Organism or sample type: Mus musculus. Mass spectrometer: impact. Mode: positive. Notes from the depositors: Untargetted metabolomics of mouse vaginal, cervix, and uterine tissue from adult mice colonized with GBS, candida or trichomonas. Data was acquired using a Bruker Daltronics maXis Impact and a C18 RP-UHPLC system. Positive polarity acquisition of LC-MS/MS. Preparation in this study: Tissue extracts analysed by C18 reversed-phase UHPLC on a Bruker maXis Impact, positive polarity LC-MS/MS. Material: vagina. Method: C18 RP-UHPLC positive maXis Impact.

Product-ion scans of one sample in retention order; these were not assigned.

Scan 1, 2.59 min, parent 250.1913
84.9589 [5] 116.1084 [6] 123.1220 [5] 174.9871 [6] 191.9455 [7] 198.9281 [12] 200.9467 [18] 216.9401 [8] 234.9232 [7] 234.9516 [100]

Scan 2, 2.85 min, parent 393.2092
86.0958 [3] 136.0754 [3] 329.9005 [3] 354.8911 [3] 393.2116 [100]

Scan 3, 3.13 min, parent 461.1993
110.0710 [3] 120.0778 [6] 136.0741 [5] 350.8710 [3] 368.8755 [5] 428.8456 [5] 458.3299 [4] 459.1828 [48] 461.2002 [100]

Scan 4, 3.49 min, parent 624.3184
477.9880 [3] 540.0059 [10] 558.0163 [3] 622.0290 [100]

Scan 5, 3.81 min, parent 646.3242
86.0984 [7] 129.1031 [9] 136.0750 [6] 217.0830 [8] 333.0645 [100] 334.0699 [16] 335.0587 [9] 337.1100 [8] 525.7935 [6] 644.0118 [38]

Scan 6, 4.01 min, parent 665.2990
120.0789 [4] 129.1016 [11] 136.0761 [5] 475.2142 [4] 622.0386 [4] 665.2975 [100]

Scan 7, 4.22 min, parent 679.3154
129.1020 [3] 456.8221 [3] 564.7756 [3] 677.2908 [4] 679.3140 [100]

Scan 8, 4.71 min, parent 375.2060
134.0585 [4] 135.0661 [6] 290.8971 [4] 291.9051 [4] 310.9139 [4] 312.9119 [6] 331.2177 [4] 354.8896 [7] 373.1896 [16] 375.2048 [100]

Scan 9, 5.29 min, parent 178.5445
91.0537 [8] 152.0623 [100] 153.0704 [50] 174.9846 [10] 176.9819 [16]

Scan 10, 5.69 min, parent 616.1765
498.1490 [2] 540.0049 [1] 555.1688 [2] 556.1792 [1] 557.1647 [31] 558.0161 [1] 558.1666 [10] 559.1661 [3] 614.1823 [7] 616.1773 [100]

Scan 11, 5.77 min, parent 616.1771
498.1504 [1] 543.1476 [1] 555.1682 [3] 556.1724 [1] 557.1642 [34] 558.1664 [13] 559.1719 [2] 614.1821 [6] 616.1779 [100]

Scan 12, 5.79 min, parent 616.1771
498.1515 [1] 543.1442 [1] 555.1693 [2] 556.1705 [1] 557.1640 [33] 558.1667 [14] 559.1698 [2] 614.1815 [7] 616.1775 [100]

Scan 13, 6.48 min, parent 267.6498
104.1079 [65] 112.9908 [27] 125.0001 [28] 136.9310 [33] 154.9421 [37] 172.9524 [26] 180.9574 [24] 184.0741 [100] 198.9689 [23] 216.9798 [33]

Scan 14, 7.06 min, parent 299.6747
104.1064 [37] 131.0027 [28] 136.9303 [62] 154.9421 [48] 172.9527 [57] 184.0733 [100] 190.9632 [37] 198.9678 [24] 210.9693 [27] 228.9785 [47]

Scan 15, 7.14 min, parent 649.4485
184.0323 [2] 184.0746 [32] 185.0762 [4] 587.3062 [2] 647.1971 [3] 647.7018 [4] 649.4499 [100]

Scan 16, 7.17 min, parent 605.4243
184.0745 [14] 341.3064 [4] 342.3042 [4] 473.3054 [4] 479.8037 [3] 605.4252 [100]

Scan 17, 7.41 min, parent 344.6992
86.0963 [10] 163.0164 [21] 184.0752 [9] 199.0625 [8] 211.0661 [10] 219.0910 [8] 229.0750 [57] 247.0862 [100] 248.0885 [18] 331.2167 [13]

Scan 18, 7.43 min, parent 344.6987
86.0959 [9] 124.9995 [9] 163.0146 [27] 184.0755 [10] 211.0650 [15] 217.0736 [18] 219.0889 [8] 229.0750 [34] 247.0856 [100] 331.2122 [9]

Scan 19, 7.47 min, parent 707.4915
184.0750 [13] 311.2958 [16] 312.2976 [3] 504.2670 [4] 505.2681 [2] 628.2567 [5] 629.2501 [2] 644.0075 [3] 646.2601 [4] 707.4926 [100]

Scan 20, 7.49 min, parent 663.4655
184.0726 [9] 311.2864 [1] 663.4664 [100]

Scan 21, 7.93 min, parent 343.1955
105.0010 [4] 181.0548 [3] 189.0410 [3] 202.0471 [3] 211.0679 [4] 223.0661 [5] 229.0714 [5] 237.0819 [3] 281.1051 [3] 343.1953 [100]

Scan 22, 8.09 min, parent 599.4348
319.1938 [17] 325.2105 [4] 337.2042 [100] 338.2102 [19] 339.2063 [3] 355.2154 [12] 356.2221 [3] 567.2744 [4]

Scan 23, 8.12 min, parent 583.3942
402.8459 [5] 519.2659 [7] 558.0074 [9] 583.3919 [100]

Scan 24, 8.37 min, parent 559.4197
225.0580 [3] 301.2111 [49] 302.2136 [8] 519.2598 [21] 520.2675 [8] 559.4189 [100]

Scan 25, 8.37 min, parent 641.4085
301.2114 [7] 505.2750 [2] 506.2732 [2] 559.4120 [2] 638.3825 [3] 639.2939 [2] 639.3937 [23] 641.4077 [100]

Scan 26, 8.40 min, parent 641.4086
301.2102 [6] 365.3057 [2] 505.2834 [2] 639.3928 [21] 641.4095 [100]

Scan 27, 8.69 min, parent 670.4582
184.0710 [4] 670.4556 [100]

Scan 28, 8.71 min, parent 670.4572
184.0716 [3] 622.0276 [3] 670.4576 [100]

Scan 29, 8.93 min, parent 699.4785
158.9638 [6] 184.0761 [3] 226.9513 [11] 664.4287 [3] 699.4795 [100]

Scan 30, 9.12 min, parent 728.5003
252.8781 [4] 320.8658 [5] 550.7783 [5] 728.4998 [100]
